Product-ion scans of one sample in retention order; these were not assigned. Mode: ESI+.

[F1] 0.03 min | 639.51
	'243.222','12'
	'271.203','14'
	'287.255','19'
	'375.356','30'
	'391.340','14'
	'419.326','18'
	'499.340','10'
	'513.379','65'
	'517.154','24'
	'534.497','13'
	'535.293','14'
	'553.432','100'
	'567.467','11'
	'579.520','12'
	'602.277','13'
	'603.463','9'
	'620.371','31'
	'621.387','36'

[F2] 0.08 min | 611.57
	'431.403','49'
	'449.332','87'
	'518.329','3'
	'531.425','8'
	'551.252','4'
	'552.341','4'
	'553.420','7'
	'562.542','59'
	'564.241','6'
	'565.315','6'
	'566.472','4'
	'567.298','5'
	'575.327','7'
	'578.716','4'
	'579.607','12'
	'580.442','100'
	'592.403','7'
	'593.370','22'

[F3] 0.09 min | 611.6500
	'431.425','43'
	'449.363','78'
	'531.449','7'
	'536.340','3'
	'551.320','4'
	'552.466','4'
	'553.510','6'
	'562.456','52'
	'565.358','4'
	'567.410','4'
	'573.280','3'
	'575.227','8'
	'579.773','10'
	'580.487','100'
	'592.539','7'
	'593.373','18'

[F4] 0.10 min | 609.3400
	'477.362','21'
	'509.412','25'
	'517.351','62'
	'533.353','56'
	'534.543','49'
	'535.303','57'
	'549.407','33'
	'550.419','25'
	'551.389','81'
	'564.422','20'
	'565.469','26'
	'570.444','20'
	'572.507','34'
	'573.383','24'
	'590.318','100'
	'591.356','99'
	'592.392','23'
	'599.628','25'

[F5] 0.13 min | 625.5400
	'431.481','22'
	'437.318','8'
	'449.347','85'
	'533.346','94'
	'534.404','11'
	'545.538','14'
	'550.589','9'
	'551.266','47'
	'552.360','13'
	'567.457','11'
	'576.495','73'
	'581.481','8'
	'588.682','10'
	'589.373','11'
	'594.450','100'
	'606.402','34'
	'607.362','42'
	'615.725','8'

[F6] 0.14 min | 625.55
	'431.330','28'
	'449.322','96'
	'459.470','6'
	'493.301','11'
	'533.301','78'
	'534.382','8'
	'545.422','14'
	'551.174','36'
	'567.384','33'
	'576.459','83'
	'581.351','8'
	'588.660','9'
	'589.304','23'
	'592.512','7'
	'593.865','10'
	'594.484','100'
	'606.417','20'
	'607.415','31'

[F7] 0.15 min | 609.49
	'297.232','22'
	'353.263','21'
	'469.384','30'
	'509.410','23'
	'517.401','35'
	'521.495','23'
	'533.222','43'
	'534.310','33'
	'535.329','64'
	'549.391','27'
	'550.429','41'
	'551.492','77'
	'562.390','33'
	'564.467','32'
	'565.433','41'
	'572.440','27'
	'590.414','85'
	'591.342','100'

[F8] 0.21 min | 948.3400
	'668.465','4'
	'703.192','3'
	'789.232','6'
	'815.411','4'
	'816.195','15'
	'817.209','32'
	'818.148','36'
	'833.211','16'
	'834.196','72'
	'835.265','100'
	'869.359','7'
	'870.250','8'
	'903.264','16'
	'904.286','15'
	'929.235','5'
	'930.251','13'
	'931.269','8'

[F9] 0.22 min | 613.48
	'432.385','20'
	'442.306','11'
	'449.395','13'
	'450.403','44'
	'509.485','12'
	'531.311','41'
	'532.308','10'
	'555.378','100'
	'563.398','38'
	'564.556','10'
	'567.340','10'
	'576.384','9'
	'577.263','8'
	'580.281','9'
	'581.434','70'
	'582.420','19'
	'594.538','31'
	'595.446','29'

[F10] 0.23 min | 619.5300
	'283.185','4'
	'419.466','4'
	'452.359','5'
	'488.423','7'
	'499.495','100'
	'500.483','9'
	'503.278','4'
	'515.415','4'
	'539.519','13'
	'560.369','26'
	'561.431','13'
	'574.352','4'
	'575.394','5'
	'582.331','4'
	'583.352','11'
	'600.524','9'
	'601.443','20'
	'609.515','3'

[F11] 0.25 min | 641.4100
	'287.133','19'
	'375.355','27'
	'514.456','40'
	'518.289','26'
	'528.335','36'
	'536.285','25'
	'553.385','25'
	'554.389','61'
	'555.371','27'
	'558.365','18'
	'561.499','52'
	'566.395','16'
	'581.249','22'
	'596.435','18'
	'605.480','20'
	'622.443','100'
	'623.458','59'
	'624.517','16'

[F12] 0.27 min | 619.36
	'283.156','4'
	'452.381','3'
	'487.319','3'
	'488.296','5'
	'499.485','100'
	'503.455','4'
	'515.391','4'
	'539.458','15'
	'560.427','39'
	'561.529','14'
	'572.386','4'
	'574.398','4'
	'575.432','5'
	'582.408','5'
	'583.384','9'
	'586.371','4'
	'600.434','19'
	'601.384','18'

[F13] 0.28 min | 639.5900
	'243.242','13'
	'271.207','18'
	'287.272','26'
	'347.237','9'
	'375.346','39'
	'391.371','16'
	'419.424','16'
	'499.429','9'
	'513.325','65'
	'517.207','23'
	'533.380','9'
	'534.604','11'
	'535.297','13'
	'551.610','10'
	'553.395','100'
	'567.438','12'
	'620.402','36'
	'621.372','37'

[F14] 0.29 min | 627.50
	'432.408','21'
	'449.349','29'
	'450.367','77'
	'534.385','71'
	'535.392','28'
	'546.404','19'
	'552.275','40'
	'567.516','18'
	'568.438','23'
	'569.361','27'
	'577.505','91'
	'590.376','22'
	'591.374','45'
	'594.645','17'
	'595.482','100'
	'596.445','19'
	'608.478','64'
	'609.373','48'

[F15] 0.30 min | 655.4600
	'426.354','7'
	'459.311','13'
	'477.199','8'
	'523.335','10'
	'533.344','100'
	'534.361','7'
	'551.211','17'
	'582.400','9'
	'595.257','11'
	'596.459','12'
	'597.438','9'
	'610.476','9'
	'611.462','10'
	'618.357','22'
	'619.454','26'
	'623.375','8'
	'636.461','53'
	'637.418','33'

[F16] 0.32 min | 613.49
	'431.268','10'
	'432.382','30'
	'442.115','7'
	'449.463','19'
	'450.397','58'
	'509.345','13'
	'513.356','8'
	'531.367','29'
	'532.383','11'
	'533.520','10'
	'555.389','12'
	'563.573','53'
	'568.458','6'
	'569.378','6'
	'576.384','8'
	'581.359','100'
	'594.424','29'
	'595.338','22'

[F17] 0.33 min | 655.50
	'229.153','7'
	'408.252','9'
	'459.362','10'
	'515.305','7'
	'523.371','11'
	'533.321','100'
	'550.538','7'
	'551.252','12'
	'595.327','8'
	'596.439','12'
	'597.458','7'
	'610.472','9'
	'611.478','8'
	'618.265','25'
	'619.424','16'
	'622.365','9'
	'636.461','49'
	'637.452','28'

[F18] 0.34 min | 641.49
	'287.173','24'
	'375.274','25'
	'509.273','23'
	'514.441','42'
	'518.386','22'
	'528.424','37'
	'549.344','50'
	'553.562','34'
	'554.487','56'
	'561.509','93'
	'566.470','31'
	'567.160','31'
	'581.338','28'
	'597.441','23'
	'605.410','46'
	'622.557','98'
	'623.475','100'
	'631.612','22'

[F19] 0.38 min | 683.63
	'331.276','16'
	'419.317','41'
	'435.432','19'
	'463.315','13'
	'551.426','12'
	'557.444','46'
	'567.497','12'
	'597.402','100'
	'598.504','28'
	'625.468','12'
	'638.442','16'
	'639.418','14'
	'646.506','17'
	'647.335','20'
	'664.470','36'
	'665.397','45'
	'666.436','15'
	'673.709','19'

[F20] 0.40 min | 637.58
	'297.138','33'
	'353.356','19'
	'500.536','18'
	'533.313','19'
	'551.386','14'
	'557.366','16'
	'562.441','13'
	'576.287','13'
	'577.397','15'
	'578.395','12'
	'579.391','18'
	'591.442','14'
	'592.484','33'
	'593.453','18'
	'600.552','21'
	'601.556','21'
	'618.402','64'
	'619.346','100'

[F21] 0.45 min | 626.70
	'431.371','19'
	'432.411','5'
	'449.351','90'
	'450.420','18'
	'510.208','6'
	'533.322','35'
	'534.380','22'
	'545.550','6'
	'551.226','13'
	'552.213','9'
	'568.428','6'
	'576.427','73'
	'577.455','18'
	'590.389','7'
	'594.411','100'
	'595.470','24'
	'607.459','15'
	'608.464','13'

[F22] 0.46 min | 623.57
	'533.296','46'
	'543.443','19'
	'548.259','18'
	'551.278','37'
	'565.468','26'
	'576.393','17'
	'577.535','19'
	'578.492','21'
	'579.386','22'
	'586.305','19'
	'587.296','27'
	'591.334','18'
	'600.758','41'
	'604.475','81'
	'605.406','100'
	'606.430','20'
	'613.702','22'
	'614.617','18'

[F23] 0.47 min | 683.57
	'287.256','12'
	'315.260','9'
	'331.233','14'
	'419.367','30'
	'435.340','15'
	'463.314','11'
	'551.355','10'
	'557.442','48'
	'577.263','11'
	'597.442','100'
	'611.469','13'
	'625.387','10'
	'638.485','13'
	'639.434','10'
	'646.434','15'
	'647.482','14'
	'664.384','55'
	'665.400','47'

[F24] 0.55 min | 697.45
	'565.382','11'
	'577.305','45'
	'597.471','18'
	'609.561','11'
	'637.387','33'
	'638.443','18'
	'639.589','18'
	'652.382','29'
	'653.465','29'
	'660.230','44'
	'661.278','18'
	'664.307','15'
	'665.294','21'
	'667.420','11'
	'674.739','15'
	'678.348','75'
	'679.410','100'
	'687.442','18'

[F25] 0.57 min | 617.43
	'532.435','26'
	'535.363','22'
	'536.508','20'
	'537.451','20'
	'555.802','21'
	'556.456','43'
	'557.362','24'
	'570.284','34'
	'571.259','26'
	'572.320','25'
	'573.427','26'
	'580.364','33'
	'581.301','54'
	'584.543','26'
	'585.440','20'
	'598.375','89'
	'599.377','100'
	'607.671','46'

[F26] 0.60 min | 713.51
	'533.310','38'
	'550.697','13'
	'551.343','15'
	'581.359','22'
	'582.365','17'
	'593.327','100'
	'599.447','55'
	'600.376','16'
	'613.539','14'
	'633.465','21'
	'652.582','17'
	'653.381','88'
	'668.381','34'
	'669.559','17'
	'676.397','23'
	'677.366','15'
	'694.469','73'
	'695.403','86'

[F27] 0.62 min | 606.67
	'419.450','26'
	'434.677','50'
	'493.290','25'
	'526.500','43'
	'531.562','16'
	'532.360','42'
	'549.239','15'
	'560.355','67'
	'562.393','21'
	'568.391','22'
	'570.257','55'
	'571.426','16'
	'578.261','36'
	'587.717','23'
	'588.391','100'
	'589.531','24'
	'590.509','16'
	'597.162','23'

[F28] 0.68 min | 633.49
	'466.313','29'
	'501.367','17'
	'513.452','19'
	'518.355','15'
	'533.487','16'
	'550.342','23'
	'551.339','44'
	'552.505','20'
	'561.406','16'
	'575.372','39'
	'588.401','15'
	'589.394','24'
	'596.333','42'
	'597.364','56'
	'600.303','23'
	'601.390','21'
	'614.418','100'
	'615.428','60'

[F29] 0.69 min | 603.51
	'415.334','20'
	'472.372','25'
	'482.905','29'
	'523.432','95'
	'531.410','99'
	'542.518','20'
	'556.347','22'
	'557.358','28'
	'558.379','24'
	'559.375','37'
	'564.627','26'
	'565.391','30'
	'566.572','42'
	'567.402','85'
	'571.427','23'
	'584.460','94'
	'585.348','100'
	'586.331','23'

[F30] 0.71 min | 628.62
	'451.407','33'
	'510.452','29'
	'535.352','81'
	'547.554','29'
	'553.226','32'
	'568.423','24'
	'569.567','30'
	'570.411','41'
	'578.626','49'
	'583.470','25'
	'584.479','24'
	'590.326','25'
	'591.372','51'
	'592.310','54'
	'596.507','82'
	'609.387','86'
	'610.349','100'
	'611.479','36'

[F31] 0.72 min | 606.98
	'419.415','32'
	'435.358','21'
	'493.190','20'
	'526.443','46'
	'532.395','79'
	'533.214','18'
	'534.427','17'
	'548.422','16'
	'549.394','30'
	'560.288','66'
	'561.284','18'
	'562.434','28'
	'568.169','32'
	'570.258','67'
	'578.138','50'
	'588.329','100'
	'589.362','56'
	'597.135','20'

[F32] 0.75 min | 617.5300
	'412.502','19'
	'501.278','23'
	'503.477','20'
	'532.494','22'
	'534.565','22'
	'556.621','25'
	'557.354','27'
	'559.544','22'
	'570.238','29'
	'571.328','29'
	'572.364','28'
	'573.468','23'
	'580.525','39'
	'581.369','77'
	'598.317','85'
	'599.334','100'
	'600.485','23'
	'607.648','25'

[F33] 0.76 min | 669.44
	'456.239','15'
	'537.440','16'
	'569.734','13'
	'586.492','13'
	'588.363','14'
	'589.554','27'
	'608.607','19'
	'611.390','24'
	'623.817','16'
	'624.529','15'
	'625.410','18'
	'632.311','30'
	'633.344','50'
	'636.496','27'
	'637.587','15'
	'650.468','100'
	'651.413','82'
	'659.674','13'

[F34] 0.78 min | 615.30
	'426.325','31'
	'510.385','32'
	'514.477','20'
	'532.399','100'
	'533.348','18'
	'534.424','14'
	'539.339','16'
	'556.392','60'
	'568.384','30'
	'569.636','14'
	'570.427','17'
	'571.392','15'
	'576.488','12'
	'578.363','21'
	'582.537','12'
	'583.479','14'
	'596.352','62'
	'597.351','39'

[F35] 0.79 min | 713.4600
	'533.405','50'
	'551.370','24'
	'581.398','27'
	'582.366','24'
	'593.300','100'
	'599.338','52'
	'600.372','19'
	'652.597','25'
	'653.380','77'
	'667.454','17'
	'668.435','27'
	'669.507','22'
	'676.328','30'
	'677.398','21'
	'681.400','23'
	'694.397','87'
	'695.434','82'
	'696.513','17'

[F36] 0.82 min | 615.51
	'426.361','33'
	'510.432','26'
	'511.365','16'
	'532.332','100'
	'533.361','31'
	'535.407','22'
	'539.317','22'
	'555.325','48'
	'556.426','60'
	'557.404','22'
	'568.317','34'
	'569.308','39'
	'570.348','22'
	'571.325','16'
	'578.529','28'
	'583.436','25'
	'596.344','80'
	'597.382','49'

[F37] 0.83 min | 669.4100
	'456.314','15'
	'537.422','10'
	'553.439','8'
	'589.507','21'
	'610.352','13'
	'611.363','19'
	'623.368','9'
	'624.375','16'
	'625.344','9'
	'630.217','8'
	'632.321','23'
	'633.360','23'
	'636.361','17'
	'637.364','14'
	'650.460','100'
	'651.466','54'
	'652.420','11'
	'660.120','10'

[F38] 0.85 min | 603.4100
	'467.320','8'
	'470.397','8'
	'483.539','100'
	'488.312','8'
	'523.483','31'
	'531.351','20'
	'544.275','18'
	'556.338','13'
	'558.475','11'
	'559.371','10'
	'564.328','7'
	'565.256','9'
	'566.284','26'
	'567.425','38'
	'570.579','8'
	'584.483','49'
	'585.446','31'
	'586.424','9'

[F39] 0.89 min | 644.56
	'472.412','41'
	'479.274','17'
	'512.351','20'
	'527.336','22'
	'528.349','21'
	'561.472','21'
	'563.319','86'
	'564.348','37'
	'585.398','21'
	'599.504','36'
	'600.484','19'
	'606.572','22'
	'607.369','68'
	'608.362','37'
	'611.327','28'
	'625.371','100'
	'626.468','93'
	'627.474','26'

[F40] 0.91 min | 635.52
	'446.325','46'
	'466.407','11'
	'499.504','22'
	'503.356','11'
	'506.342','18'
	'515.377','10'
	'553.448','11'
	'561.419','10'
	'576.387','22'
	'577.367','18'
	'590.498','12'
	'591.670','13'
	'597.581','13'
	'598.332','27'
	'599.309','28'
	'603.375','12'
	'616.409','52'
	'617.355','100'

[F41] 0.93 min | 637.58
	'297.259','9'
	'500.546','10'
	'521.391','10'
	'533.479','16'
	'551.362','10'
	'557.329','27'
	'577.484','9'
	'591.240','14'
	'592.442','11'
	'593.373','15'
	'599.433','10'
	'600.628','20'
	'601.374','28'
	'604.796','10'
	'605.423','10'
	'617.766','8'
	'618.429','38'
	'619.349','100'

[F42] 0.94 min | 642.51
	'437.327','20'
	'482.450','18'
	'510.407','19'
	'528.393','37'
	'549.330','40'
	'550.355','16'
	'561.467','96'
	'562.482','47'
	'566.720','43'
	'581.999','24'
	'583.356','19'
	'595.414','18'
	'597.375','23'
	'605.389','33'
	'606.413','22'
	'623.493','100'
	'624.397','61'
	'625.452','16'

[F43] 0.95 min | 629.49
	'497.356','41'
	'510.483','21'
	'513.373','28'
	'535.306','19'
	'549.395','60'
	'560.387','30'
	'569.426','22'
	'570.322','30'
	'571.381','18'
	'583.504','21'
	'584.538','24'
	'591.384','21'
	'592.476','73'
	'593.428','30'
	'610.454','100'
	'611.390','92'
	'612.594','20'
	'619.684','19'

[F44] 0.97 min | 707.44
	'507.470','15'
	'560.570','9'
	'587.475','100'
	'588.482','15'
	'591.602','7'
	'619.648','6'
	'626.390','6'
	'627.526','6'
	'647.233','10'
	'662.415','7'
	'663.373','7'
	'670.244','13'
	'671.267','12'
	'674.209','7'
	'675.409','8'
	'679.242','8'
	'688.324','23'
	'689.320','24'

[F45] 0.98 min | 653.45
	'481.513','15'
	'513.460','13'
	'571.456','12'
	'572.378','14'
	'592.574','19'
	'593.315','28'
	'595.392','16'
	'607.348','12'
	'608.383','15'
	'609.423','21'
	'614.292','14'
	'615.317','15'
	'616.311','30'
	'617.288','27'
	'620.413','57'
	'621.358','24'
	'634.377','71'
	'635.425','100'

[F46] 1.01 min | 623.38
	'533.323','43'
	'543.456','41'
	'551.378','27'
	'562.353','21'
	'576.381','33'
	'577.393','25'
	'578.349','21'
	'579.316','20'
	'584.355','21'
	'585.480','22'
	'586.328','39'
	'587.285','28'
	'590.409','32'
	'591.508','28'
	'600.692','27'
	'604.390','100'
	'605.393','91'
	'614.142','40'

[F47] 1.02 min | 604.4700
	'415.315','8'
	'472.340','26'
	'473.252','8'
	'483.484','100'
	'484.487','31'
	'523.529','27'
	'524.552','12'
	'531.388','21'
	'532.363','28'
	'559.433','11'
	'560.337','10'
	'565.357','9'
	'567.420','33'
	'568.345','38'
	'571.503','10'
	'585.508','34'
	'586.345','47'
	'587.526','10'

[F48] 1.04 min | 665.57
	'533.217','35'
	'543.644','25'
	'544.555','100'
	'545.613','29'
	'551.345','18'
	'582.381','18'
	'583.363','25'
	'584.574','22'
	'585.432','16'
	'607.414','26'
	'620.440','16'
	'621.393','34'
	'628.339','23'
	'629.311','41'
	'633.395','17'
	'646.410','75'
	'647.415','78'
	'648.526','21'

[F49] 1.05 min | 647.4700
	'515.318','13'
	'527.427','100'
	'528.477','15'
	'531.431','19'
	'533.348','16'
	'534.402','18'
	'564.352','31'
	'565.282','33'
	'566.398','21'
	'567.539','40'
	'587.339','15'
	'609.494','21'
	'610.395','30'
	'611.343','37'
	'614.443','21'
	'615.373','24'
	'628.420','61'
	'629.374','47'

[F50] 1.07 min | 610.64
	'355.125','24'
	'469.283','25'
	'477.296','18'
	'517.403','26'
	'518.439','25'
	'530.429','18'
	'534.263','22'
	'535.292','31'
	'536.293','26'
	'551.379','39'
	'552.376','35'
	'564.231','100'
	'574.408','24'
	'578.311','96'
	'579.526','19'
	'591.534','38'
	'592.443','59'
	'593.417','32'

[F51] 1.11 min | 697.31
	'509.485','16'
	'535.485','17'
	'565.259','17'
	'577.375','68'
	'597.553','20'
	'616.213','20'
	'617.343','17'
	'637.341','33'
	'638.303','15'
	'639.543','28'
	'652.481','19'
	'653.375','27'
	'660.349','40'
	'661.371','32'
	'674.905','22'
	'678.377','93'
	'679.397','100'
	'687.424','22'

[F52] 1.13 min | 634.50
	'446.358','17'
	'466.283','29'
	'513.392','22'
	'551.305','59'
	'552.350','23'
	'553.424','20'
	'575.377','44'
	'576.328','36'
	'589.435','27'
	'595.343','24'
	'597.380','97'
	'598.454','34'
	'601.355','51'
	'611.860','17'
	'615.428','100'
	'616.378','73'
	'617.479','23'
	'625.416','20'

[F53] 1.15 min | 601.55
	'413.364','18'
	'431.314','18'
	'466.431','25'
	'467.329','23'
	'468.521','16'
	'469.363','21'
	'486.367','16'
	'521.398','19'
	'555.358','40'
	'557.383','25'
	'563.432','30'
	'564.537','24'
	'565.400','65'
	'578.438','18'
	'579.181','21'
	'582.320','43'
	'583.320','100'
	'584.390','25'

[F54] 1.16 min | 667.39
	'533.303','18'
	'535.443','22'
	'549.322','21'
	'551.499','19'
	'584.391','20'
	'609.350','43'
	'620.386','19'
	'622.457','27'
	'623.275','50'
	'624.240','18'
	'628.323','24'
	'629.382','19'
	'630.409','52'
	'631.478','36'
	'634.298','60'
	'635.434','56'
	'648.384','97'
	'649.397','100'

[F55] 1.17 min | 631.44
	'499.423','22'
	'511.434','21'
	'513.403','16'
	'517.347','15'
	'518.525','20'
	'538.364','17'
	'549.311','54'
	'550.482','21'
	'551.362','37'
	'573.547','15'
	'585.431','17'
	'586.364','20'
	'587.474','19'
	'594.318','23'
	'595.271','53'
	'612.378','100'
	'613.354','81'
	'622.009','24'

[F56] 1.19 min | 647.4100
	'527.490','100'
	'530.994','27'
	'533.329','23'
	'534.345','18'
	'564.313','26'
	'565.393','27'
	'566.315','16'
	'567.396','31'
	'587.389','16'
	'589.387','18'
	'603.477','16'
	'609.254','23'
	'610.289','37'
	'611.396','37'
	'614.315','23'
	'615.506','20'
	'628.527','71'
	'629.410','53'

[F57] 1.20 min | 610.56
	'433.398','16'
	'517.318','50'
	'518.412','22'
	'530.379','16'
	'533.424','22'
	'534.570','20'
	'535.319','58'
	'551.430','39'
	'552.445','30'
	'564.279','100'
	'565.438','23'
	'566.524','21'
	'573.341','18'
	'574.422','33'
	'578.401','84'
	'579.492','19'
	'591.398','49'
	'592.395','70'

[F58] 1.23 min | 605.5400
	'473.345','19'
	'474.396','18'
	'484.554','72'
	'485.446','18'
	'524.509','22'
	'525.525','19'
	'531.361','99'
	'532.255','19'
	'533.326','45'
	'545.362','18'
	'561.329','27'
	'567.338','45'
	'568.415','36'
	'569.310','100'
	'586.612','94'
	'587.382','97'
	'588.406','17'
	'595.578','24'

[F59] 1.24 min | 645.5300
	'472.443','67'
	'473.450','33'
	'479.223','30'
	'527.458','43'
	'533.336','38'
	'563.434','78'
	'564.398','46'
	'565.332','73'
	'596.279','39'
	'600.457','29'
	'607.223','28'
	'608.523','59'
	'609.309','89'
	'612.366','23'
	'613.339','27'
	'614.397','42'
	'626.488','79'
	'627.440','100'

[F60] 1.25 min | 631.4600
	'511.521','22'
	'513.340','25'
	'515.441','19'
	'517.450','23'
	'548.632','21'
	'549.372','64'
	'550.384','26'
	'551.344','59'
	'570.465','18'
	'586.474','29'
	'592.391','20'
	'594.398','33'
	'595.339','65'
	'598.406','28'
	'599.459','30'
	'612.345','100'
	'613.303','86'
	'614.475','25'

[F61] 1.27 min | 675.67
	'543.333','32'
	'544.385','19'
	'555.491','31'
	'593.328','21'
	'595.306','36'
	'617.422','20'
	'629.325','28'
	'630.379','27'
	'631.436','36'
	'638.479','28'
	'639.319','35'
	'642.484','36'
	'643.539','26'
	'652.762','25'
	'656.409','81'
	'657.327','100'
	'658.363','31'
	'665.395','18'

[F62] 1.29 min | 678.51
	'533.332','27'
	'543.448','35'
	'557.571','24'
	'560.455','38'
	'561.615','39'
	'588.328','31'
	'595.352','32'
	'597.429','40'
	'619.301','32'
	'633.542','39'
	'634.418','32'
	'635.400','24'
	'641.406','54'
	'642.495','25'
	'646.385','49'
	'659.344','90'
	'660.396','100'
	'661.423','37'

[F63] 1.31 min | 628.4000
	'451.414','18'
	'496.313','13'
	'535.475','46'
	'547.432','21'
	'553.435','14'
	'567.291','74'
	'568.304','12'
	'569.352','96'
	'570.493','14'
	'578.464','32'
	'583.344','17'
	'589.371','40'
	'591.285','100'
	'592.357','22'
	'595.304','16'
	'596.429','33'
	'609.367','68'
	'610.371','41'

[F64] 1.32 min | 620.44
	'283.133','5'
	'415.304','9'
	'452.377','6'
	'488.345','32'
	'499.504','100'
	'500.518','27'
	'539.454','15'
	'540.439','7'
	'547.392','4'
	'560.439','8'
	'561.483','11'
	'562.404','5'
	'575.410','4'
	'581.293','6'
	'583.410','18'
	'584.406','7'
	'601.365','27'
	'602.385','12'

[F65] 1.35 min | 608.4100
	'419.375','29'
	'476.279','21'
	'515.396','19'
	'526.403','23'
	'531.307','27'
	'533.318','71'
	'535.288','22'
	'549.463','49'
	'551.306','21'
	'561.472','26'
	'562.370','19'
	'563.446','24'
	'569.356','36'
	'571.331','47'
	'572.382','21'
	'579.130','22'
	'589.372','100'
	'590.363','60'

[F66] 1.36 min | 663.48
	'463.424','7'
	'533.439','7'
	'534.433','6'
	'543.489','100'
	'544.539','15'
	'547.499','5'
	'549.412','5'
	'550.534','4'
	'580.394','6'
	'581.403','8'
	'582.429','6'
	'583.442','12'
	'619.327','5'
	'626.291','8'
	'627.363','12'
	'631.334','7'
	'644.347','24'
	'645.342','21'

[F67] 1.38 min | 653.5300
	'513.328','12'
	'553.346','12'
	'572.258','12'
	'573.166','13'
	'592.567','16'
	'593.318','28'
	'595.487','12'
	'608.594','24'
	'609.400','17'
	'614.310','13'
	'615.344','14'
	'616.388','28'
	'617.301','29'
	'620.444','59'
	'621.381','25'
	'634.331','66'
	'635.347','100'
	'643.472','12'

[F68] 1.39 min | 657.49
	'525.363','18'
	'533.491','23'
	'534.384','100'
	'535.374','44'
	'552.099','20'
	'577.467','33'
	'598.379','18'
	'612.366','25'
	'613.456','33'
	'618.458','30'
	'619.391','22'
	'620.383','53'
	'621.401','29'
	'624.344','28'
	'638.443','100'
	'639.446','67'
	'640.382','19'
	'647.769','19'

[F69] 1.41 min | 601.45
	'466.478','37'
	'467.429','24'
	'468.521','23'
	'486.365','47'
	'518.409','36'
	'520.517','24'
	'521.457','32'
	'542.471','27'
	'555.227','42'
	'556.432','23'
	'557.414','25'
	'563.441','48'
	'564.408','49'
	'565.364','70'
	'578.683','33'
	'582.363','90'
	'583.359','100'
	'584.522','28'

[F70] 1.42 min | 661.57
	'460.357','26'
	'472.315','100'
	'473.350','22'
	'529.357','23'
	'533.384','17'
	'538.332','30'
	'545.366','39'
	'554.363','17'
	'579.420','15'
	'581.421','23'
	'601.206','21'
	'603.325','16'
	'617.460','17'
	'624.429','26'
	'625.339','36'
	'629.393','18'
	'642.432','61'
	'643.373','57'

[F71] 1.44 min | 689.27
	'365.196','20'
	'501.433','29'
	'509.368','88'
	'527.336','77'
	'533.298','23'
	'608.466','25'
	'609.404','21'
	'628.619','27'
	'629.344','82'
	'644.418','31'
	'645.412','22'
	'650.461','22'
	'652.315','45'
	'653.414','35'
	'656.281','37'
	'666.537','20'
	'670.425','95'
	'671.388','100'

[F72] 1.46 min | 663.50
	'463.443','11'
	'531.431','5'
	'533.353','6'
	'543.532','100'
	'544.515','19'
	'547.341','5'
	'581.365','8'
	'582.397','7'
	'583.454','14'
	'617.302','5'
	'618.465','5'
	'619.469','5'
	'626.306','9'
	'627.314','11'
	'631.495','6'
	'644.406','22'
	'645.397','26'
	'646.385','6'

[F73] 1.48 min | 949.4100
	'668.472','3'
	'703.171','3'
	'789.302','4'
	'817.168','18'
	'818.169','34'
	'819.208','11'
	'834.567','11'
	'835.230','100'
	'836.206','33'
	'870.309','10'
	'904.286','17'
	'905.412','5'
	'916.362','15'
	'930.309','6'
	'931.304','9'

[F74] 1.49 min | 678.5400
	'489.354','24'
	'533.419','34'
	'543.509','58'
	'560.419','35'
	'562.376','25'
	'588.367','37'
	'595.355','47'
	'597.376','42'
	'620.468','24'
	'633.629','42'
	'634.466','30'
	'641.292','59'
	'642.365','37'
	'645.391','36'
	'646.521','59'
	'659.402','92'
	'660.368','100'
	'661.377','62'

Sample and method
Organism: Pseudoalteromonas sp. OT59 and Penicillium citrinum
Acquired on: LTQ FT
Treatment: co-culture
Data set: Interaction between Pseudoalteromonas sp OT59 and Penicillium citrinum
